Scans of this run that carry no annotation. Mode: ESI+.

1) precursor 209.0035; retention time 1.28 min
- TALL [> 40 %]: 185.9884; 185.0126; 167.9474; 98.9928
- MEDIUM [10–40 %]: 206.9820; 204.9732; 200.9201; 193.1123; 191.1666; 191.0979; 189.9973; 186.9866; 182.9846; 173.9389; 170.1369; 168.0222; 167.9699; 167.0340; 165.0587; 163.0343; 161.9774; 145.0002; 144.9811; 144.9643; 125.9862; 123.9060; 122.9738; 121.9683; 84.9576
- SHORT [≤ 10 %]: 161.8003; 143.9989

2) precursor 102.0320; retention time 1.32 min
- TALL [> 40 %]: 88.0230; 79.0172
- MEDIUM [10–40 %]: 100.0360; 97.0420; 97.0268; 91.0290; 90.9079; 88.0064; 84.9557
- SHORT [≤ 10 %]: 98.0179

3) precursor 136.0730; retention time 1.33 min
- TALL [> 40 %]: 136.0730
- MEDIUM [10–40 %]: 135.9409

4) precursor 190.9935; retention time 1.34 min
- TALL [> 40 %]: 167.9781
- MEDIUM [10–40 %]: 190.9946; 172.9541; 170.0070; 168.9790; 167.9472; 167.0080; 166.9793; 155.1008; 149.9716; 145.9857; 143.9962; 139.9802; 136.9579; 135.0914; 133.9292; 125.9837; 122.9736; 109.9734; 105.9780
- SHORT [≤ 10 %]: 184.8366; 170.1677; 169.9785; 169.1422; 166.9130; 150.9615; 138.9804; 137.9814; 119.0435

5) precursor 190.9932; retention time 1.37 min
- TALL [> 40 %]: 167.9767
- MEDIUM [10–40 %]: 186.9889; 169.9710; 168.9762; 166.9735; 150.9759; 149.9859; 149.9635; 148.9674; 139.9819; 130.0856; 127.1109; 99.0460; 98.9530; 84.9575
- SHORT [≤ 10 %]: 177.9948; 172.9802; 168.9482; 168.0295; 167.0542; 166.9903; 162.0023; 155.1056; 154.9645; 140.9798; 138.0373; 137.9649; 136.9440; 134.0097; 133.9843; 126.0015; 124.9903; 116.9615; 108.9375; 105.9779; 103.0934

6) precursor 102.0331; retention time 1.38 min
- TALL [> 40 %]: 88.0215; 79.0160
- MEDIUM [10–40 %]: 100.0299; 97.0272; 84.9600; 82.0218; 80.0174
- SHORT [≤ 10 %]: 99.0440; 92.1117; 88.0790

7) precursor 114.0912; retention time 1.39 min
- TALL [> 40 %]: 114.0913
- MEDIUM [10–40 %]: 114.0640; 113.9685
- SHORT [≤ 10 %]: 113.0639

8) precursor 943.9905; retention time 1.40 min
- TALL [> 40 %]: 943.9991
- MEDIUM [10–40 %]: 872.4962; 834.7760; 820.5739; 806.9848; 802.7939; 795.1903; 789.7557; 779.8695; 761.7812; 752.7157; 740.8120; 727.6939; 711.1947; 675.7267; 577.8636; 481.5508; 157.0830
- SHORT [≤ 10 %]: 941.0762; 851.4943; 836.0172; 818.3940; 814.6445; 779.1368; 368.9153; 339.2141; 163.8143; 143.8722

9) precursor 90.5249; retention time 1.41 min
- TALL [> 40 %]: 88.0246; 87.0022; 79.0159

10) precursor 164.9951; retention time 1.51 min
- TALL [> 40 %]: 149.0840; 147.9712; 143.9987; 142.0240; 140.9823; 139.9761; 138.9852; 124.9482; 124.0830; 123.9678; 121.9682; 120.9799; 118.9438; 114.9662; 98.9749; 84.9592
- MEDIUM [10–40 %]: 141.9731

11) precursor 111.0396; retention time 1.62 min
- TALL [> 40 %]: 100.0103; 99.0138; 97.0277; 96.0089
- MEDIUM [10–40 %]: 100.0302; 98.0122; 88.0196; 87.0014

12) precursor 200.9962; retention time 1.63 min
- TALL [> 40 %]: 177.9754; 176.9739; 162.0093; 160.9947; 148.0133; 141.0865; 131.0074; 130.9596; 127.9893; 115.9791
- MEDIUM [10–40 %]: 182.0098; 159.9671; 156.9912; 133.9848; 117.9336
- SHORT [≤ 10 %]: 165.8517

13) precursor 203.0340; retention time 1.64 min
- TALL [> 40 %]: 181.9510; 181.0200; 178.9970; 178.9757; 162.0096; 158.0044; 143.9953; 117.9791; 97.9922
- MEDIUM [10–40 %]: 189.0453; 187.0550; 184.9617; 182.9715; 180.0147; 179.9692; 167.9813; 160.9848; 154.0187; 144.9958; 139.9812; 121.9774; 116.9684; 115.9793; 106.9899; 84.9587

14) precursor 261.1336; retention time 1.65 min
- TALL [> 40 %]: 261.1313; 244.1009; 240.0394; 237.9310; 208.9407; 197.9220; 182.0047; 172.9489; 143.9980
- MEDIUM [10–40 %]: 250.9447; 234.0065; 222.9065; 222.0051; 220.0277; 216.8893; 200.0226; 196.9554; 178.9012; 157.9819; 132.9788; 101.0570

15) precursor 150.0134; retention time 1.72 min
- TALL [> 40 %]: 150.0136; 138.0517; 131.9785; 119.9762; 89.0579
- MEDIUM [10–40 %]: 131.9260; 131.0460; 99.0007

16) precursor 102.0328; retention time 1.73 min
- TALL [> 40 %]: 97.0260; 88.0222; 79.0162
- MEDIUM [10–40 %]: 102.0325; 100.0301; 84.9593
- SHORT [≤ 10 %]: 98.0298; 93.0992; 92.0471; 88.0706; 87.9972; 80.0994; 80.0140

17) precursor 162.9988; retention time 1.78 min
- TALL [> 40 %]: 139.9824
- MEDIUM [10–40 %]: 162.9972; 152.0314; 145.9981; 144.0014; 143.8965; 143.0297; 141.9735; 140.9844; 140.0729; 138.9855; 135.9412; 125.9915; 121.9719; 120.9693; 116.9640; 116.0070; 107.0659; 98.9850; 81.9465
- SHORT [≤ 10 %]: 141.9925; 102.9687

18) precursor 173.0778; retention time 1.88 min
- TALL [> 40 %]: 173.0805; 169.9710; 154.9724; 150.0131; 132.0014; 131.9535; 126.9544; 90.9024; 87.0430; 84.9614
- MEDIUM [10–40 %]: 149.9352; 145.9523; 116.9618; 114.0948

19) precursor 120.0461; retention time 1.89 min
- TALL [> 40 %]: 108.0121; 106.0335; 102.9706; 102.0125; 97.0297
- MEDIUM [10–40 %]: 98.9553
- SHORT [≤ 10 %]: 97.9000

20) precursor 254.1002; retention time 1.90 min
- TALL [> 40 %]: 245.8931; 239.1475; 237.1401; 221.9396; 217.0676; 212.0094; 208.9979; 195.0985; 186.1097; 172.0980; 171.9754; 100.9870; 97.9315; 87.0431
- MEDIUM [10–40 %]: 250.9255; 182.0098; 173.0958; 140.9944
- SHORT [≤ 10 %]: 209.8495; 165.0844

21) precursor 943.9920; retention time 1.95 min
- TALL [> 40 %]: 943.9962; 941.5125; 711.2289; 695.1963; 172.0955
- MEDIUM [10–40 %]: 904.4041; 861.1434; 858.3219; 821.6420; 808.0271; 775.7247; 748.5349; 699.8381; 681.8309; 614.8774; 511.7805; 459.9084; 455.8837; 445.7022; 435.7852
- SHORT [≤ 10 %]: 872.7634; 622.6518; 495.9735; 250.9540; 227.7801; 224.0715; 189.8497

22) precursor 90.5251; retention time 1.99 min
- TALL [> 40 %]: 88.0235; 79.0166
- SHORT [≤ 10 %]: 88.0849; 77.9012

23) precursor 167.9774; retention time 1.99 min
- TALL [> 40 %]: 167.9767
- MEDIUM [10–40 %]: 164.9899; 161.9877; 158.0867; 157.9917; 151.0206; 150.9619; 149.9658; 144.9633; 143.9953; 139.9834; 136.9770; 126.9473; 125.9885; 124.0500; 121.9728; 116.9618; 107.9543; 105.9742; 102.9747; 84.9611

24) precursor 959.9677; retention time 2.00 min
- TALL [> 40 %]: 959.9678
- MEDIUM [10–40 %]: 957.3785; 955.9580; 955.6814; 921.9828; 901.2015; 885.9337; 844.3757; 835.3988; 822.7987; 811.8005; 806.5917; 781.7050; 775.7518; 722.9518; 711.9391; 678.9885; 670.7969; 626.5817; 403.1065; 355.0722; 174.1254; 99.0008
- SHORT [≤ 10 %]: 794.7272; 713.9617; 545.5999; 245.1392; 213.0180

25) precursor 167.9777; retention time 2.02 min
- TALL [> 40 %]: 167.9788
- MEDIUM [10–40 %]: 165.9848; 163.9751; 162.0104; 149.9685; 148.9800; 144.9727; 143.9966; 143.9580; 141.9782; 139.9810; 135.9643; 131.9307; 130.0942; 126.9589; 125.9885; 116.9634; 115.9684; 107.0885; 99.9589; 85.9613; 84.9584
- SHORT [≤ 10 %]: 146.9557; 121.9662; 97.9551

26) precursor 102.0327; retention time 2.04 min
- TALL [> 40 %]: 97.0264; 88.0226; 79.0163
- MEDIUM [10–40 %]: 100.0359; 97.0988; 90.0230; 82.0200; 80.0139
- SHORT [≤ 10 %]: 88.1146

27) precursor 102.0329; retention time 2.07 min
- TALL [> 40 %]: 97.0309; 88.0196; 84.9595; 79.0148
- MEDIUM [10–40 %]: 100.0320; 91.1222
- SHORT [≤ 10 %]: 87.9094; 86.1123

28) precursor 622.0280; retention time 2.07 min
- TALL [> 40 %]: 622.0270
- MEDIUM [10–40 %]: 609.7739; 608.7090; 583.4644; 580.1841; 579.4756; 548.4957; 545.8309; 540.0246; 523.0078; 476.0045; 455.9856; 452.7592; 425.8635; 420.0370; 413.9674; 393.1288; 380.7785; 351.9761; 350.9735; 349.9723; 334.8635; 333.9546; 331.9520; 312.9011; 291.9280; 287.9434; 268.9822; 191.9671
- SHORT [≤ 10 %]: 594.8821; 567.2362; 541.0154; 455.9546; 434.0052; 329.9555; 213.0059

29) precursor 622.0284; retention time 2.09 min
- TALL [> 40 %]: 622.0294
- MEDIUM [10–40 %]: 577.1140; 576.1257; 539.9994; 539.5137; 516.9511; 515.8939; 512.6837; 497.9445; 494.0127; 493.8846; 477.9934; 476.0003; 475.9700; 402.8822; 393.9662; 393.8192; 384.3290; 384.1263; 346.9588; 336.9626; 333.9547; 332.2203; 321.2026; 287.8423; 285.9733; 254.9312; 250.9377; 247.9264; 243.9759; 240.9297; 235.9288; 114.0662
- SHORT [≤ 10 %]: 395.8854; 391.0464; 269.9353

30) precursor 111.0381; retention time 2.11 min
- TALL [> 40 %]: 109.0370; 99.0121; 97.0268; 95.0214; 90.0066; 88.0218; 87.0031
- MEDIUM [10–40 %]: 102.0323; 98.9312; 92.9647; 89.0238; 79.0280; 79.0139
- SHORT [≤ 10 %]: 108.9333

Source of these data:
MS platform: maXis
Sample: run type: blank; method: C18 reversed-phase, positive mode, maXis
Data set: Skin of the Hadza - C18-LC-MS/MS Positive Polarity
